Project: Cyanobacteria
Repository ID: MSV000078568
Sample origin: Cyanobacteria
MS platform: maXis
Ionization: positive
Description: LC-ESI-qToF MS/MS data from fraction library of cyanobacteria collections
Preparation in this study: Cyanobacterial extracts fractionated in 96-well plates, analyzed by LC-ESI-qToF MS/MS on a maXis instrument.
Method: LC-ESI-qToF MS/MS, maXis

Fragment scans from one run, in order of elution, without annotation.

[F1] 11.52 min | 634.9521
633.0276 8
617.3339 9
499.1373 9
431.1214 32
364.1043 11
363.0999 57
227.0603 100
209.1735 8
159.0408 26
91.0188 14

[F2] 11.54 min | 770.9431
635.1736 12
567.1618 25
499.1393 40
473.3000 12
431.1181 34
363.1048 26
358.1186 8
271.2795 7
227.0596 100
159.0391 12

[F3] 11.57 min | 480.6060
478.7557 82
477.7211 61
447.1685 57
370.3711 69
312.0838 51
301.3634 62
247.2019 55
244.0601 51
227.0594 100
75.8753 62

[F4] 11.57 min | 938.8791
771.2371 15
674.5734 14
643.5627 17
557.4896 22
543.4734 15
431.1246 21
363.0907 24
295.0822 18
229.0560 16
227.0580 100

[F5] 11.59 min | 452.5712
418.7733 46
406.3882 49
403.9959 44
385.4049 50
311.9750 48
262.1446 45
217.0223 100
159.0398 56
127.1323 46
101.9793 42

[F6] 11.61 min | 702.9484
699.3360 13
568.1644 8
567.1579 26
499.1391 20
433.1323 8
431.1210 100
363.1010 25
295.0769 9
227.0593 81
159.0401 53

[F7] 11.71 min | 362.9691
361.4100 6
361.3119 9
360.4138 9
297.1418 10
252.9917 8
227.0600 49
198.1658 9
159.0397 100
140.1141 13
44.9769 11

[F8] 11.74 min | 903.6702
901.9800 28
771.2240 30
661.6199 34
576.5378 24
575.5470 47
520.4993 29
431.1242 31
363.1037 27
295.0783 30
227.0602 100

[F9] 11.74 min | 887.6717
885.9909 34
870.9500 31
610.5769 29
609.5681 100
592.5519 66
591.5456 71
549.5164 47
531.4963 48
503.5108 32
227.0625 79

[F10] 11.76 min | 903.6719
703.2125 40
661.6196 44
635.1796 29
606.5747 30
575.5501 39
520.4940 31
515.4995 29
431.1247 35
363.0981 42
227.0596 100

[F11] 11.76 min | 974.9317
973.0330 12
839.2471 20
771.2303 12
703.2043 16
494.7981 17
431.1262 22
363.0976 37
295.0804 12
228.0619 13
227.0594 100

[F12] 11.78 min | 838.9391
703.2079 17
635.1805 19
567.1652 14
499.1472 16
431.1187 25
363.0998 19
295.0818 17
228.0567 16
227.0603 100
159.0365 24

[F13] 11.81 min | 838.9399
771.2285 21
703.2147 24
635.1860 16
567.1697 58
499.1386 13
431.1228 30
363.0963 27
229.0656 15
227.0597 100
159.0425 36

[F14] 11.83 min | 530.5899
528.8032 45
499.1464 15
449.2421 16
431.1274 26
364.1033 16
254.8852 16
227.0588 100
194.0841 17
179.0824 15
159.0389 16

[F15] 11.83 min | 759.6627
648.7621 72
647.7678 100
535.5804 75
431.1274 48
351.1720 37
343.0755 38
338.1487 36
295.0757 37
227.0656 61
159.0388 43

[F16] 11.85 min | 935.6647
694.6247 26
693.6263 66
649.6177 17
635.1818 22
607.5488 46
505.4923 22
504.4901 38
503.4850 100
363.0976 15
227.0574 34

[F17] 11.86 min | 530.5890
530.5951 22
528.7966 38
528.4376 23
431.1247 24
386.9302 24
377.0827 21
295.0826 19
227.0596 100
171.0233 21
159.0361 38

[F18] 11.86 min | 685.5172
682.9563 60
678.2855 88
573.0916 63
499.1380 67
490.0044 65
455.9759 60
380.0941 88
371.4100 59
244.0569 58
159.0406 100

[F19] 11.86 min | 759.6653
648.7615 69
647.7636 47
645.1204 46
559.3781 44
525.0793 45
522.8495 54
431.1272 49
423.4053 53
241.2969 49
227.0610 100

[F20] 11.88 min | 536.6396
504.1270 65
490.0443 71
468.4776 67
417.4584 74
377.0752 61
337.0845 94
299.1145 62
231.1004 75
227.0607 100
201.0457 69

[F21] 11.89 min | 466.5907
464.7397 88
464.6506 65
436.6983 58
399.7736 60
363.1013 63
261.7289 73
238.2392 100
236.9842 73
228.0660 83
227.0663 75

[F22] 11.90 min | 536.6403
535.0948 68
534.8646 53
534.8074 65
533.5855 100
331.0341 52
318.9583 53
228.0632 56
227.0632 80
209.9375 58
114.1427 60

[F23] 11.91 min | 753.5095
751.8479 17
750.8797 13
712.7266 22
711.7265 46
710.7267 42
709.7206 64
687.7644 13
686.7728 38
685.7676 100
227.0596 21

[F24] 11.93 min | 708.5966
664.7825 34
663.7759 76
608.6864 10
607.6896 20
552.5994 24
551.5974 86
497.5107 12
496.5111 31
495.5066 100
439.4139 30

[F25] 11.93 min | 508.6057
506.8212 100
450.6876 92
446.1264 88
396.3905 94
291.9457 94
239.0394 98
182.8051 90
159.0369 88
133.0470 98
114.1428 92

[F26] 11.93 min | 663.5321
661.7772 31
608.6944 22
607.6869 36
551.5956 27
496.5123 33
495.5075 100
439.4131 67
363.1038 22
227.0583 38
159.0419 23

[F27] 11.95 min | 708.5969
665.7828 9
664.7789 30
663.7746 82
607.6837 14
552.5960 27
551.5948 69
496.5091 43
495.5055 100
440.4153 10
439.4168 31

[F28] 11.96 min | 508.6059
489.0495 83
475.0373 80
414.4666 88
404.9852 72
318.9418 90
307.0790 80
279.3018 78
266.3126 100
225.2550 90
49.9806 83

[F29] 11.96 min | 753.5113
751.8885 15
712.7316 18
711.7261 46
710.7263 25
709.7325 32
695.6816 12
687.7608 25
686.7714 60
685.7670 100
363.0999 10

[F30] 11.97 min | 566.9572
530.7812 14
432.1234 18
431.1181 88
363.1013 100
296.0822 11
295.0805 31
227.0600 86
203.0832 9
159.0398 39
49.9186 9

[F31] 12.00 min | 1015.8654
983.2628 29
685.7587 49
609.1647 32
567.1562 35
509.7906 40
431.1079 29
363.0986 33
295.0777 36
227.0615 100
159.0354 27

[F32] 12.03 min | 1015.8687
906.0571 24
905.0541 36
508.7878 50
480.8107 26
431.1161 50
405.1039 32
363.1048 32
233.0194 27
229.1972 25
227.0599 100

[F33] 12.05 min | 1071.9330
1009.3008 66
960.1414 66
910.7548 54
907.2653 71
871.2064 57
771.2195 95
567.1564 71
363.0997 77
227.0611 100
159.0395 85

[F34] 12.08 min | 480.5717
480.5706 100
478.7592 72
478.5581 75
434.4744 92
411.1161 87
373.3493 85
371.3326 83
363.0928 85
325.9349 70
279.0589 79

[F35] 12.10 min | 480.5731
478.7243 67
478.5558 100
344.9796 60
343.0079 57
311.3375 74
304.0430 57
244.0623 71
227.0577 56
203.1277 57
193.1665 66

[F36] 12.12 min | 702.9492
700.8557 9
567.1679 37
499.1369 33
433.1294 8
432.1194 9
431.1200 100
363.1032 32
262.2952 9
227.0596 68
159.0392 26

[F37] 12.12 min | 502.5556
500.7592 39
500.5962 29
499.5977 34
479.4364 30
457.0807 29
436.7344 33
363.0965 37
305.2004 29
227.0595 100
91.9974 28

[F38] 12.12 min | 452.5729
449.6715 90
413.4655 66
392.2338 61
371.3478 72
352.9978 59
321.0260 100
295.0853 66
261.1616 57
192.0672 82
159.0411 67

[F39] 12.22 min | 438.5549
391.3545 30
371.3409 100
325.6863 34
303.2937 34
267.1663 30
233.1041 33
139.8402 32

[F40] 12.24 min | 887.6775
610.5425 55
609.5700 85
591.5385 85
559.4929 78
548.5040 63
531.4786 57
499.1401 65
380.0987 55
227.0582 100
159.0371 88

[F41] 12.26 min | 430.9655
363.1081 12
295.1129 5
295.0828 7
229.0647 9
228.1196 5
228.0634 12
227.0606 100
198.8383 6
159.0373 20
91.0168 5

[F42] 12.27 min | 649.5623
647.7472 100
615.6769 31
519.6177 25
380.1000 41
379.0901 24
363.0984 24
263.2538 30
227.0526 27
175.0162 27
159.0412 54

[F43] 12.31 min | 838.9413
703.2050 18
568.1421 7
567.1593 21
499.1440 6
431.1195 24
364.1029 7
363.0942 13
295.0855 9
227.0596 100
159.0410 15

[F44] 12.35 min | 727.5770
688.7775 4
687.7751 12
686.7704 57
685.7648 100
593.0993 4
489.5238 3
353.1143 4
229.1884 3
227.0635 7
159.0357 5

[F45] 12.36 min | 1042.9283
907.2677 22
839.2538 16
771.2159 20
635.1854 14
431.1234 44
364.1018 14
363.1006 50
299.2420 13
228.0697 21
227.0588 100

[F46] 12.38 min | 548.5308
546.8693 41
546.7926 39
546.6368 81
545.8181 100
545.7668 83
545.6288 50
480.7455 36
431.7610 36
371.3597 39
243.0439 43

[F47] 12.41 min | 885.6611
883.9900 36
635.1919 58
609.5646 39
593.5613 40
576.5472 42
494.8023 39
431.1211 50
363.1004 73
227.0602 100
159.0394 58

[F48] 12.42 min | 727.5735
725.8157 9
723.8294 9
688.7866 14
687.7736 28
686.7679 96
685.7657 100
656.7347 9
363.3964 7
363.0977 10
227.0568 10

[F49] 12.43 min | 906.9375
905.0032 47
903.9943 39
771.2216 38
703.1990 29
635.1810 45
575.5472 11
567.1667 11
431.1200 22
363.1038 11
227.0588 100

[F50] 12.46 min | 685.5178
625.0898 33
605.5357 40
548.7472 32
363.1013 48
331.0169 36
227.0576 100
211.1200 36
159.0387 83
136.1799 45
75.9477 35

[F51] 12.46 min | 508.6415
506.7595 59
504.5168 60
472.0271 66
470.0310 100
455.2719 64
373.3976 77
371.3346 81
276.7943 60
253.2786 69
134.9052 66

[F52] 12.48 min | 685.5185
619.2834 45
559.6835 43
499.1325 69
431.1115 46
363.0991 63
350.0943 42
228.0566 46
227.0595 100
161.1874 52
159.0372 74

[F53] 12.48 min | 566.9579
533.1288 8
464.7485 8
431.2731 8
431.1207 41
373.2072 8
364.1017 18
363.1025 69
295.0791 12
227.0626 100
159.0406 21

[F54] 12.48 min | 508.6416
506.7720 100
505.7567 56
475.5350 77
439.3557 69
375.9427 58
371.3463 88
253.2802 60
252.9942 56
236.2488 64
201.9552 65

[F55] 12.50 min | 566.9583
564.7308 7
500.0279 7
499.0203 18
431.0205 56
364.0183 12
363.0128 100
331.9300 8
295.0114 38
227.0064 92
159.0008 30

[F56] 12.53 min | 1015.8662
1015.8641 100
949.4579 10
523.6769 14
522.6553 16
493.1936 11
430.9611 15
362.9694 17
226.9799 41
158.9825 20
148.9410 10
